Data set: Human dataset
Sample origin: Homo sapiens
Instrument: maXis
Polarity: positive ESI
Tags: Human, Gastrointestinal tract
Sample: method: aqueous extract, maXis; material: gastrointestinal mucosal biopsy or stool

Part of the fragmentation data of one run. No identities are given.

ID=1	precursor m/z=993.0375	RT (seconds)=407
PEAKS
#1 110.074: 785
#2 120.085: 999
#3 129.106: 834
#4 136.079: 346
#5 156.081: 452
#6 166.065: 421
#7 213.095: 461
#8 237.143: 932
#9 284.134: 710
#10 350.228: 442

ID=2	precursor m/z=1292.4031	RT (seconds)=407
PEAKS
#1 120.083: 805
#2 129.107: 999
#3 132.107: 355
#4 136.082: 527
#5 189.130: 287
#6 240.107: 257
#7 244.101: 498
#8 284.134: 627
#9 347.182: 255
#10 912.848: 287

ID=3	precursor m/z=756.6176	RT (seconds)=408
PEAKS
#1 110.071: 999
#2 120.080: 672
#3 129.101: 743
#4 136.075: 613
#5 156.076: 251
#6 159.089: 321
#7 209.101: 271
#8 213.084: 309
#9 237.133: 567
#10 284.122: 334

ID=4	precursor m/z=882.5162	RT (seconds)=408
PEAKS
#1 110.071: 989
#2 120.080: 823
#3 129.101: 999
#4 136.075: 574
#5 159.090: 276
#6 213.086: 413
#7 226.153: 281
#8 237.133: 618
#9 284.124: 380
#10 350.216: 337

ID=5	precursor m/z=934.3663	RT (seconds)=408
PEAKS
#1 110.070: 999
#2 120.080: 669
#3 129.101: 807
#4 136.074: 587
#5 159.089: 362
#6 166.060: 362
#7 237.133: 787
#8 284.124: 454
#9 350.216: 359
#10 451.261: 351

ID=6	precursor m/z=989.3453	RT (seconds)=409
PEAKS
#1 110.071: 870
#2 120.079: 464
#3 129.101: 627
#4 136.074: 467
#5 156.074: 284
#6 159.090: 336
#7 213.085: 336
#8 237.132: 999
#9 284.123: 310
#10 350.216: 286

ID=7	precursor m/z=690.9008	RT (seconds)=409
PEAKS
#1 110.074: 999
#2 120.084: 809
#3 129.106: 835
#4 136.080: 685
#5 156.081: 245
#6 159.095: 372
#7 166.066: 266
#8 209.108: 261
#9 213.093: 237
#10 237.141: 362

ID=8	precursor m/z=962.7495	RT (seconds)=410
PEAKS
#1 110.074: 900
#2 120.084: 999
#3 129.105: 855
#4 130.054: 348
#5 136.080: 584
#6 183.153: 458
#7 186.132: 500
#8 213.094: 417
#9 237.133: 362
#10 769.641: 350

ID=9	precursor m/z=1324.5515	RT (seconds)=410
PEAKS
#1 110.074: 446
#2 120.084: 845
#3 129.104: 833
#4 136.078: 607
#5 141.103: 378
#6 166.066: 380
#7 237.141: 999
#8 243.145: 421
#9 284.131: 614
#10 656.350: 407

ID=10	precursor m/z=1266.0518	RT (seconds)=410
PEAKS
#1 110.074: 563
#2 120.085: 882
#3 129.107: 704
#4 136.079: 999
#5 152.056: 449
#6 183.152: 579
#7 219.118: 393
#8 231.103: 425
#9 284.133: 603
#10 730.904: 377

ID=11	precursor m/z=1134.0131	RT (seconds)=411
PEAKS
#1 110.072: 677
#2 120.081: 685
#3 129.103: 999
#4 136.077: 562
#5 156.079: 641
#6 166.060: 461
#7 237.134: 727
#8 350.222: 465
#9 355.192: 383
#10 451.266: 463

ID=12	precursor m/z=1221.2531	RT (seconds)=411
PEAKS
#1 110.072: 715
#2 120.081: 748
#3 129.102: 836
#4 136.075: 999
#5 166.061: 367
#6 169.098: 351
#7 189.122: 377
#8 237.135: 834
#9 240.133: 371
#10 284.123: 807

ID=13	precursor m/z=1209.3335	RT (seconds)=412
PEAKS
#1 110.071: 426
#2 120.082: 997
#3 129.102: 997
#4 136.075: 578
#5 138.056: 609
#6 153.064: 360
#7 186.076: 443
#8 189.125: 522
#9 201.123: 357
#10 284.122: 999

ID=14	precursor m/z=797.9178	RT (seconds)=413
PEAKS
#1 110.069: 999
#2 120.079: 875
#3 129.100: 670
#4 136.073: 599
#5 159.088: 295
#6 166.058: 249
#7 209.098: 304
#8 213.083: 306
#9 237.129: 423
#10 284.120: 281

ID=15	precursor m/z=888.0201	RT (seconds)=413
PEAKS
#1 110.069: 491
#2 120.078: 999
#3 129.100: 687
#4 136.073: 397
#5 159.088: 272
#6 166.056: 303
#7 201.121: 415
#8 213.084: 259
#9 237.131: 306
#10 284.122: 526

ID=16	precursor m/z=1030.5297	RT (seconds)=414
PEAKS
#1 120.084: 331
#2 159.096: 999
#3 245.102: 772
#4 344.172: 583
#5 347.236: 440
#6 475.296: 592
#7 542.239: 307
#8 560.254: 301
#9 574.368: 371
#10 707.323: 340

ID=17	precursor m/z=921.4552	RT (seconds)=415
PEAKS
#1 120.082: 779
#2 129.104: 793
#3 130.054: 486
#4 136.079: 699
#5 147.081: 999
#6 159.094: 466
#7 245.100: 468
#8 246.149: 365
#9 258.116: 302
#10 344.171: 345

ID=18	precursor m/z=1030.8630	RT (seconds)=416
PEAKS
#1 104.055: 302
#2 120.083: 599
#3 129.106: 440
#4 159.096: 999
#5 245.100: 658
#6 344.173: 475
#7 347.238: 388
#8 475.296: 377
#9 542.239: 325
#10 574.370: 380

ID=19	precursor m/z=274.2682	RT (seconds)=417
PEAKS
#1 106.084: 122
#2 140.988: 38
#3 197.014: 42
#4 226.904: 39
#5 229.231: 49
#6 230.241: 130
#7 231.246: 59
#8 256.260: 293
#9 257.263: 90
#10 274.268: 999

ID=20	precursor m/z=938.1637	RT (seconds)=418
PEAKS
#1 110.069: 612
#2 116.067: 200
#3 120.078: 541
#4 129.099: 999
#5 136.074: 475
#6 159.088: 214
#7 213.084: 177
#8 237.130: 303
#9 249.121: 193
#10 350.210: 203

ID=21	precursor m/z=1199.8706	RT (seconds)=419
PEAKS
#1 120.081: 606
#2 129.103: 287
#3 229.081: 388
#4 235.108: 255
#5 244.092: 999
#6 246.110: 294
#7 357.140: 549
#8 357.176: 308
#9 470.224: 319
#10 571.275: 250

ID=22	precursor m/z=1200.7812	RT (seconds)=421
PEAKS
#1 120.085: 652
#2 129.107: 355
#3 229.091: 494
#4 244.102: 999
#5 246.118: 290
#6 247.086: 244
#7 319.210: 257
#8 357.154: 652
#9 357.188: 406
#10 470.239: 395

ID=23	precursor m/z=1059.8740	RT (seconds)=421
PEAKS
#1 110.075: 327
#2 120.086: 799
#3 129.107: 999
#4 136.081: 380
#5 159.098: 743
#6 201.130: 349
#7 223.165: 303
#8 237.147: 298
#9 244.101: 310
#10 284.133: 306

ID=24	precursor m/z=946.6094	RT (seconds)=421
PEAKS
#1 102.057: 454
#2 110.074: 552
#3 120.086: 912
#4 129.107: 999
#5 136.081: 536
#6 141.108: 348
#7 159.096: 829
#8 213.095: 577
#9 226.164: 320
#10 284.133: 323

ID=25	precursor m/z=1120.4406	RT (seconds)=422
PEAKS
#1 120.082: 558
#2 129.105: 452
#3 229.086: 526
#4 229.123: 308
#5 235.112: 324
#6 244.097: 999
#7 246.112: 470
#8 357.142: 746
#9 357.181: 541
#10 470.226: 617

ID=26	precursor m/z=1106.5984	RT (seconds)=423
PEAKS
#1 110.072: 339
#2 120.082: 886
#3 129.103: 999
#4 130.065: 326
#5 136.077: 525
#6 159.089: 337
#7 185.093: 340
#8 231.104: 359
#9 244.095: 336
#10 427.188: 364

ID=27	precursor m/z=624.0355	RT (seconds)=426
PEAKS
#1 393.972: 45
#2 413.977: 31
#3 415.974: 28
#4 455.988: 30
#5 475.996: 43
#6 477.991: 59
#7 540.007: 150
#8 558.018: 50
#9 622.031: 999
#10 624.034: 36

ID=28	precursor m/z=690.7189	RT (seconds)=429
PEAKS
#1 110.071: 652
#2 120.080: 551
#3 129.100: 999
#4 136.076: 697
#5 159.090: 437
#6 179.117: 247
#7 209.140: 285
#8 213.087: 338
#9 226.157: 268
#10 237.139: 312

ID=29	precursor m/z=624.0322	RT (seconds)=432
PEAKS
#1 393.969: 34
#2 413.975: 25
#3 415.974: 30
#4 455.986: 37
#5 475.992: 39
#6 477.990: 75
#7 540.005: 153
#8 558.016: 52
#9 622.029: 999
#10 624.033: 29

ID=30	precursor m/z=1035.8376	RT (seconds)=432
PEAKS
#1 120.080: 999
#2 129.101: 544
#3 136.075: 449
#4 159.091: 714
#5 183.151: 375
#6 200.105: 322
#7 226.153: 328
#8 240.135: 312
#9 542.298: 320
#10 857.193: 322
